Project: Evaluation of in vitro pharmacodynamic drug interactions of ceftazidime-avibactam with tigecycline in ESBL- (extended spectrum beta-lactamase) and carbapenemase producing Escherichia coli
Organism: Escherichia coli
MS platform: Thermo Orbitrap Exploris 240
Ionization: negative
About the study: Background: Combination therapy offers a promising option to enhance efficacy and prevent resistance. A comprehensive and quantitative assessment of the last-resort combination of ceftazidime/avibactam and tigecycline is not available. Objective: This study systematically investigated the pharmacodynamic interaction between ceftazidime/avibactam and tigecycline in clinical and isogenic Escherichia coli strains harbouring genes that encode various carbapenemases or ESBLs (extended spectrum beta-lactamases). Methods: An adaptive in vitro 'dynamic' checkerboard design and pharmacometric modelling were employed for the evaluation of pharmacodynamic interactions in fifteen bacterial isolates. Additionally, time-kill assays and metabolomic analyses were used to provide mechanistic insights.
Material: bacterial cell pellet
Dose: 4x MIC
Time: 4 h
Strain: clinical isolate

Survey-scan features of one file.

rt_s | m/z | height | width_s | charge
422 | 250.982 | 1.6e5 | 4 | -
422 | 235.954 | 1.6e5 | 4 | -
422 | 232.925 | 1.5e5 | 4 | -
422 | 313.931 | 1.5e5 | 4 | -
422 | 172.958 | 1.3e5 | 7 | -
422 | 278.001 | 1.1e5 | 4 | -
422 | 187.109 | 1.9e5 | 7 | -
422 | 346.027 | 7.6e4 | 4 | -
423 | 61.018 | 2.0e6 | 4 | -
424 | 130.088 | 1.8e5 | 6 | -
425 | 132.868 | 4.5e5 | 10 | -
425 | 318.157 | 1.1e5 | 4 | -
425 | 187.010 | 9.1e4 | 21 | 1
426 | 156.991 | 7.3e5 | 6 | 1
426 | 60.019 | 9.2e4 | 6 | -
427 | 137.105 | 5.8e5 | 4 | -
427 | 176.826 | 3.5e5 | 5 | -
427 | 172.832 | 2.7e5 | 32 | -
427 | 133.992 | 7.5e4 | 23 | -
428 | 73.030 | 5.1e5 | 4 | -
428 | 179.038 | 1.1e5 | 31 | -
429 | 61.018 | 2.1e6 | 5 | -
429 | 89.025 | 8.0e5 | 3 | -
429 | 251.918 | 1.5e5 | 11 | -
430 | 73.030 | 4.8e5 | 17 | -
430 | 267.146 | 2.1e5 | 12 | 1
430 | 202.029 | 1.6e5 | 19 | -
431 | 249.920 | 4.7e5 | 9 | -
431 | 202.026 | 2.9e5 | 17 | 1
431 | 201.076 | 1.6e5 | 10 | -
431 | 253.916 | 8.2e4 | 10 | -
432 | 61.018 | 2.1e6 | 6 | -
432 | 247.923 | 3.5e5 | 11 | 1
432 | 254.937 | 2.9e5 | 11 | 1
432 | 252.940 | 2.3e5 | 10 | -
432 | 196.059 | 2.0e5 | 11 | -
432 | 212.033 | 1.0e5 | 11 | -
432 | 199.851 | 9.8e4 | 14 | -
432 | 272.045 | 7.9e4 | 11 | -
433 | 121.089 | 1.6e6 | 12 | -
433 | 116.072 | 6.5e5 | 12 | -
433 | 256.068 | 1.6e5 | 11 | 1
433 | 242.967 | 1.0e5 | 14 | -
433 | 283.029 | 8.1e4 | 14 | -
434 | 217.003 | 1.8e6 | 17 | 1
434 | 203.023 | 3.3e5 | 18 | -
434 | 277.119 | 1.4e5 | 5 | 1
434 | 261.085 | 1.3e5 | 11 | -
434 | 156.991 | 9.1e5 | 12 | -
434 | 173.831 | 5.7e5 | 9 | -
434 | 197.852 | 5.6e5 | 14 | 1
434 | 195.855 | 5.0e5 | 14 | -
435 | 137.105 | 5.7e5 | 34 | -
435 | 240.970 | 1.8e5 | 13 | -
435 | 118.070 | 1.5e5 | 12 | -
435 | 61.018 | 2.2e6 | 7 | -
435 | 163.841 | 5.9e5 | 3 | -
435 | 234.976 | 2.4e5 | 14 | -
435 | 199.073 | 2.4e5 | 6 | -
435 | 142.020 | 1.1e5 | 21 | -
436 | 235.974 | 3.9e5 | 16 | 1
436 | 201.848 | 1.3e5 | 14 | -
436 | 365.896 | 8.3e4 | 3 | -
437 | 153.869 | 7.2e5 | 4 | -
437 | 242.927 | 4.5e5 | 6 | -
437 | 155.866 | 4.4e5 | 4 | -
437 | 249.941 | 2.4e5 | 5 | -
437 | 201.802 | 2.2e5 | 4 | -
437 | 174.840 | 2.0e5 | 4 | -
437 | 189.858 | 1.2e5 | 5 | -
437 | 193.816 | 1.1e5 | 6 | -
437 | 236.971 | 9.3e4 | 16 | -
437 | 154.869 | 8.4e4 | 4 | -
437 | 132.868 | 8.4e5 | 15 | -
437 | 164.836 | 7.3e5 | 3 | -
437 | 136.892 | 4.9e5 | 11 | -
437 | 134.865 | 4.1e5 | 26 | -
437 | 247.944 | 3.7e5 | 5 | -
437 | 244.924 | 3.3e5 | 6 | -
437 | 134.866 | 2.8e5 | 16 | -
437 | 187.861 | 1.8e5 | 6 | -
438 | 134.895 | 1.7e6 | 4 | -
438 | 190.859 | 2.2e5 | 6 | -
438 | 135.895 | 1.9e5 | 8 | -
438 | 319.008 | 1.8e5 | 6 | -
438 | 178.823 | 1.6e5 | 7 | -
438 | 192.857 | 1.5e5 | 6 | -
438 | 133.992 | 1.2e5 | 12 | -
438 | 96.970 | 1.0e5 | 4 | -
438 | 243.028 | 8.1e4 | 6 | -
438 | 229.083 | 1.4e6 | 3 | 1
438 | 176.826 | 1.3e6 | 7 | -
438 | 174.827 | 1.0e6 | 10 | -
438 | 171.066 | 3.9e5 | 12 | 1
438 | 175.828 | 3.0e5 | 8 | -
438 | 169.834 | 2.6e5 | 4 | -
438 | 241.031 | 2.5e5 | 5 | -
438 | 119.947 | 1.9e5 | 9 | -
438 | 185.057 | 1.5e5 | 3 | -
438 | 261.893 | 1.0e5 | 6 | -
438 | 291.099 | 7.6e4 | 3 | -
438 | 303.997 | 7.4e4 | 3 | -
439 | 293.176 | 1.8e6 | 5 | 1
439 | 209.949 | 9.8e5 | 8 | 1
439 | 255.822 | 6.7e5 | 4 | -
439 | 257.819 | 6.6e5 | 4 | -
439 | 329.153 | 6.0e5 | 4 | 1
439 | 215.033 | 4.8e5 | 4 | 1
439 | 265.038 | 4.7e5 | 3 | -
439 | 194.906 | 3.3e5 | 5 | -
439 | 189.862 | 3.1e5 | 3 | -
439 | 169.832 | 2.8e5 | 4 | -
439 | 220.971 | 2.7e5 | 21 | -
439 | 173.004 | 2.6e5 | 7 | -
439 | 136.863 | 2.2e5 | 24 | -
439 | 387.052 | 2.0e5 | 3 | -
439 | 259.816 | 1.7e5 | 4 | -
439 | 328.169 | 1.6e5 | 7 | 1
439 | 264.042 | 1.5e5 | 3 | -
439 | 236.106 | 1.3e5 | 6 | -
439 | 191.859 | 1.3e5 | 3 | -
439 | 241.929 | 1.3e5 | 3 | -
439 | 389.049 | 1.0e5 | 3 | -
439 | 193.854 | 9.6e4 | 3 | -
439 | 158.939 | 9.2e4 | 10 | -
439 | 172.826 | 9.1e4 | 6 | -
439 | 243.926 | 8.8e4 | 3 | -
439 | 267.034 | 8.7e4 | 3 | -
439 | 171.832 | 8.3e4 | 4 | -
439 | 221.031 | 7.7e4 | 3 | -
439 | 319.025 | 7.4e4 | 3 | -
440 | 132.886 | 1.1e6 | 3 | -
440 | 161.843 | 5.8e5 | 6 | -
440 | 159.845 | 5.0e5 | 4 | -
440 | 207.979 | 4.0e5 | 4 | 1
440 | 212.996 | 3.4e5 | 4 | 1
440 | 179.956 | 2.1e5 | 7 | 1
440 | 166.984 | 1.5e5 | 22 | -
440 | 186.925 | 1.5e5 | 6 | -
440 | 234.998 | 1.2e5 | 4 | -
440 | 221.155 | 1.1e5 | 5 | -
440 | 422.982 | 1.0e5 | 3 | -
440 | 219.846 | 9.2e4 | 3 | -
440 | 240.015 | 7.7e4 | 4 | -
440 | 159.906 | 1.1e6 | 5 | 1
440 | 276.978 | 8.4e5 | 20 | -
440 | 94.925 | 5.7e5 | 6 | -
440 | 300.968 | 4.2e5 | 4 | -
440 | 154.934 | 2.6e5 | 32 | 1
440 | 275.982 | 2.1e5 | 21 | -
440 | 203.104 | 1.7e5 | 6 | -
440 | 222.991 | 1.6e5 | 7 | -
440 | 440.993 | 1.2e5 | 6 | 1
440 | 299.972 | 1.0e5 | 5 | -
440 | 245.044 | 9.9e4 | 18 | -
440 | 206.975 | 9.7e4 | 4 | -
440 | 211.973 | 7.9e4 | 3 | -
441 | 241.002 | 1.4e5 | 20 | -
441 | 301.968 | 7.4e4 | 6 | -
442 | 404.942 | 7.8e4 | 18 | -
443 | 132.887 | 1.5e6 | 3 | -
443 | 164.836 | 4.2e5 | 2 | -
443 | 146.867 | 1.9e5 | 21 | -
443 | 92.928 | 8.1e5 | 2 | -
445 | 164.840 | 1.6e6 | 5 | -
445 | 60.017 | 2.0e6 | 8 | -
445 | 132.887 | 1.3e6 | 6 | 1
446 | 144.870 | 1.8e5 | 19 | -
447 | 275.935 | 1.5e5 | 16 | -
447 | 94.925 | 9.0e5 | 4 | -
448 | 276.932 | 5.8e5 | 16 | -
448 | 329.923 | 3.0e5 | 17 | -
448 | 257.925 | 2.0e5 | 16 | -
448 | 336.899 | 1.9e5 | 19 | -
448 | 380.906 | 1.5e5 | 15 | 1
448 | 277.931 | 1.0e5 | 16 | -
448 | 330.919 | 1.2e6 | 16 | 1
448 | 277.978 | 1.6e5 | 19 | -
449 | 160.842 | 1.6e6 | 3 | -
449 | 89.025 | 9.5e5 | 13 | -
449 | 258.921 | 7.2e5 | 16 | -
449 | 172.958 | 6.5e5 | 17 | -
449 | 196.995 | 1.4e5 | 20 | -
449 | 356.916 | 1.0e5 | 15 | -
449 | 236.928 | 9.5e4 | 16 | -
450 | 198.955 | 1.9e6 | 16 | -
450 | 222.968 | 1.3e5 | 21 | -
450 | 273.990 | 1.2e5 | 10 | -
450 | 243.028 | 7.6e4 | 12 | -
450 | 176.961 | 7.6e4 | 16 | -
450 | 312.909 | 8.9e5 | 19 | 1
450 | 250.982 | 5.6e5 | 14 | -
450 | 197.958 | 4.6e5 | 16 | -
450 | 173.831 | 2.8e5 | 8 | -
450 | 252.979 | 2.4e5 | 14 | -
450 | 254.939 | 2.4e5 | 17 | -
450 | 234.931 | 2.4e5 | 17 | -
450 | 199.954 | 2.1e5 | 14 | -
450 | 154.948 | 2.0e5 | 16 | -
450 | 197.057 | 2.0e5 | 6 | -
450 | 259.921 | 1.4e5 | 16 | -
450 | 281.010 | 1.2e5 | 11 | -
451 | 252.942 | 6.4e5 | 17 | -
451 | 203.104 | 1.9e5 | 6 | -
451 | 284.004 | 1.7e5 | 11 | -
451 | 174.964 | 1.6e5 | 7 | -
451 | 321.951 | 1.3e5 | 5 | -
451 | 308.938 | 1.3e5 | 7 | -
451 | 262.017 | 1.1e5 | 6 | -
451 | 216.965 | 1.0e5 | 16 | -
451 | 275.987 | 7.5e4 | 11 | -
452 | 180.067 | 1.5e6 | 7 | 1
452 | 314.958 | 1.1e6 | 7 | -
452 | 316.955 | 7.0e5 | 7 | -
452 | 313.960 | 2.2e5 | 8 | -
452 | 431.127 | 1.9e5 | 7 | -
452 | 251.945 | 1.6e5 | 18 | -
452 | 300.041 | 1.6e5 | 6 | -
452 | 253.942 | 1.1e5 | 16 | -
452 | 368.038 | 9.4e4 | 8 | -
452 | 308.071 | 8.8e4 | 7 | -
452 | 222.064 | 8.0e5 | 7 | 1
452 | 244.046 | 2.3e5 | 7 | -
452 | 315.957 | 2.0e5 | 9 | -
452 | 318.952 | 1.1e5 | 7 | -
452 | 319.954 | 1.0e5 | 6 | -
452 | 317.953 | 9.4e4 | 7 | -
452 | 268.902 | 9.0e4 | 14 | -
452 | 306.077 | 8.9e4 | 11 | -
452 | 251.104 | 8.7e4 | 5 | -
452 | 310.935 | 8.2e4 | 7 | -
452 | 323.949 | 7.9e4 | 6 | -
453 | 60.017 | 1.6e6 | 2 | -
453 | 133.052 | 1.1e6 | 5 | -
453 | 170.092 | 6.5e5 | 31 | 1
453 | 185.084 | 5.6e5 | 7 | -
453 | 260.019 | 2.4e5 | 7 | -
453 | 231.072 | 2.0e5 | 7 | -
453 | 169.060 | 1.8e5 | 7 | -
453 | 250.945 | 9.3e4 | 18 | -
453 | 92.928 | 1.4e6 | 14 | -
453 | 94.925 | 9.4e5 | 4 | -
453 | 280.010 | 8.5e5 | 11 | -
453 | 282.007 | 6.9e5 | 11 | 1
453 | 278.975 | 3.9e5 | 20 | -
453 | 185.057 | 3.5e5 | 6 | -
453 | 199.046 | 2.3e5 | 12 | -
453 | 311.912 | 2.3e5 | 19 | -
453 | 200.951 | 1.2e5 | 14 | -
453 | 154.061 | 1.1e5 | 9 | -
453 | 276.057 | 1.1e5 | 8 | -
453 | 277.119 | 9.1e4 | 5 | -
453 | 360.935 | 7.7e4 | 18 | -
453 | 260.918 | 7.7e4 | 15 | -
454 | 72.943 | 1.3e5 | 12 | -
455 | 94.925 | 9.4e5 | 10 | -
455 | 96.922 | 1.6e5 | 17 | -
455 | 302.928 | 1.0e5 | 14 | -
455 | 314.906 | 3.7e5 | 19 | -
455 | 145.051 | 1.5e5 | 10 | -
455 | 70.946 | 1.1e5 | 14 | -
455 | 434.893 | 1.1e5 | 15 | -
456 | 152.937 | 3.3e5 | 22 | -
456 | 170.911 | 1.3e5 | 43 | -
457 | 89.024 | 1.1e6 | 8 | -
457 | 232.925 | 4.3e5 | 18 | -
457 | 286.912 | 4.2e5 | 21 | -
457 | 170.829 | 7.7e4 | 11 | -
457 | 210.932 | 9.3e5 | 21 | -
457 | 224.041 | 6.1e5 | 3 | -
457 | 159.906 | 6.1e5 | 3 | -
457 | 288.909 | 1.8e5 | 21 | -
458 | 134.895 | 1.0e6 | 13 | -
458 | 209.934 | 2.7e5 | 14 | 1
458 | 133.052 | 2.1e5 | 7 | -
458 | 223.044 | 1.5e5 | 4 | -
458 | 302.018 | 1.4e5 | 4 | -
458 | 164.072 | 1.2e5 | 23 | -
459 | 60.017 | 1.9e6 | 6 | -
459 | 167.835 | 1.4e6 | 4 | -
459 | 176.826 | 5.8e5 | 8 | -
459 | 173.831 | 4.6e5 | 7 | 1
459 | 249.126 | 3.6e5 | 5 | 1
459 | 185.928 | 2.4e5 | 2 | -
459 | 146.046 | 2.1e5 | 16 | -
459 | 217.020 | 1.4e5 | 7 | -
459 | 248.130 | 8.9e4 | 6 | -
459 | 123.902 | 8.1e4 | 9 | -
460 | 89.024 | 1.1e6 | 6 | -
460 | 159.906 | 1.0e6 | 3 | -
460 | 129.056 | 1.4e5 | 42 | -
460 | 189.861 | 8.5e4 | 4 | -
460 | 178.823 | 7.7e4 | 6 | -
460 | 158.847 | 2.2e5 | 12 | -
460 | 221.843 | 1.3e5 | 4 | -
460 | 181.953 | 1.1e5 | 8 | -
461 | 61.018 | 1.8e6 | 4 | -
461 | 201.026 | 1.2e6 | 13 | 1
461 | 170.092 | 8.0e5 | 33 | -
461 | 257.819 | 7.4e5 | 6 | -
461 | 255.822 | 7.2e5 | 5 | -
461 | 173.831 | 5.1e5 | 4 | -
461 | 180.088 | 5.1e5 | 6 | 1
461 | 259.816 | 2.8e5 | 5 | -
461 | 156.991 | 2.5e5 | 11 | -
461 | 136.863 | 1.8e5 | 6 | -
461 | 219.846 | 1.7e5 | 5 | -
461 | 206.975 | 1.5e5 | 6 | -
461 | 261.893 | 8.0e4 | 6 | -
462 | 164.837 | 8.3e5 | 4 | -
462 | 265.075 | 1.9e5 | 11 | -
462 | 235.974 | 1.5e5 | 10 | -
462 | 61.987 | 7.8e4 | 6 | -
462 | 60.017 | 2.2e6 | 2 | -
462 | 141.017 | 9.5e5 | 8 | 1
462 | 217.003 | 8.0e5 | 11 | 1
462 | 166.837 | 4.3e5 | 9 | -
462 | 186.925 | 4.1e5 | 7 | -
462 | 194.956 | 8.0e4 | 17 | -
462 | 182.936 | 7.5e4 | 5 | -
463 | 164.840 | 1.8e6 | 13 | -
463 | 61.018 | 1.7e6 | 5 | -
463 | 159.906 | 1.2e6 | 4 | 1
463 | 60.017 | 2.0e6 | 3 | -
463 | 234.976 | 7.6e4 | 10 | -
464 | 92.928 | 7.4e5 | 3 | -
464 | 176.826 | 3.3e5 | 4 | -
464 | 179.956 | 2.2e5 | 10 | -
464 | 224.041 | 2.1e5 | 6 | -
464 | 136.863 | 1.4e5 | 6 | -
465 | 276.978 | 2.9e5 | 6 | 1
465 | 275.982 | 1.1e5 | 6 | -
466 | 132.887 | 1.1e6 | 6 | -
466 | 92.928 | 7.5e5 | 5 | -
466 | 300.968 | 1.6e5 | 6 | -
466 | 134.884 | 1.6e5 | 8 | -
467 | 254.939 | 1.2e5 | 16 | -
467 | 251.945 | 7.9e4 | 17 | -
468 | 61.018 | 1.4e6 | 6 | -
468 | 275.935 | 1.1e5 | 14 | -
468 | 154.948 | 8.5e4 | 16 | -
468 | 380.906 | 8.1e4 | 4 | 1
468 | 60.017 | 1.4e6 | 2 | -
468 | 198.955 | 9.1e5 | 16 | -
470 | 133.052 | 6.7e5 | 4 | -
470 | 75.009 | 3.1e5 | 22 | -
470 | 72.943 | 1.1e5 | 12 | -
471 | 160.842 | 1.2e6 | 2 | -
471 | 73.030 | 7.9e5 | 3 | -
472 | 116.036 | 3.8e5 | 4 | 1
472 | 173.082 | 2.8e5 | 12 | -
472 | 159.067 | 1.8e5 | 10 | -
472 | 70.946 | 1.4e5 | 9 | -
472 | 215.129 | 9.7e4 | 12 | -
472 | 119.024 | 7.9e4 | 9 | -
472 | 75.009 | 3.7e5 | 3 | -
472 | 187.098 | 3.5e5 | 12 | 1
472 | 131.035 | 3.3e5 | 11 | 1
472 | 105.019 | 3.1e5 | 11 | -
472 | 145.051 | 3.0e5 | 11 | -
473 | 116.036 | 3.8e5 | 6 | 1
473 | 112.986 | 2.1e5 | 18 | -
473 | 99.009 | 1.6e5 | 11 | -
473 | 142.051 | 1.4e5 | 14 | -
473 | 201.113 | 1.1e5 | 9 | -
473 | 121.033 | 1.1e5 | 9 | -
473 | 128.892 | 1.5e6 | 4 | -
475 | 164.840 | 6.0e5 | 2 | -
475 | 88.004 | 2.0e5 | 15 | -
475 | 102.020 | 1.3e5 | 11 | -
475 | 144.030 | 8.0e4 | 12 | -
475 | 160.842 | 1.7e6 | 3 | -
476 | 197.958 | 2.2e5 | 16 | -
476 | 147.068 | 9.7e4 | 10 | -
477 | 89.025 | 1.2e6 | 4 | -
477 | 258.921 | 4.4e5 | 16 | -
477 | 276.932 | 3.8e5 | 15 | -
477 | 252.942 | 3.2e5 | 17 | -
477 | 172.958 | 3.0e5 | 17 | -
477 | 329.923 | 1.8e5 | 7 | -
477 | 151.026 | 1.5e5 | 12 | -
477 | 257.925 | 1.3e5 | 8 | -
477 | 173.831 | 1.2e5 | 4 | -
477 | 234.931 | 1.1e5 | 16 | -
477 | 145.062 | 8.6e4 | 12 | -
477 | 199.954 | 8.3e4 | 15 | -
477 | 185.051 | 7.9e4 | 10 | -
477 | 164.840 | 1.2e6 | 2 | -
477 | 330.919 | 8.2e5 | 6 | 1
477 | 98.025 | 1.3e5 | 33 | -
478 | 312.909 | 5.3e5 | 6 | 1
478 | 286.912 | 2.5e5 | 6 | -
478 | 311.912 | 1.3e5 | 7 | -
478 | 336.899 | 1.2e5 | 5 | -
478 | 208.935 | 1.4e6 | 5 | -
478 | 92.928 | 9.7e5 | 9 | -
478 | 210.932 | 4.9e5 | 6 | -
478 | 276.978 | 4.0e5 | 5 | -
478 | 250.982 | 2.2e5 | 5 | -
478 | 300.968 | 1.7e5 | 5 | -
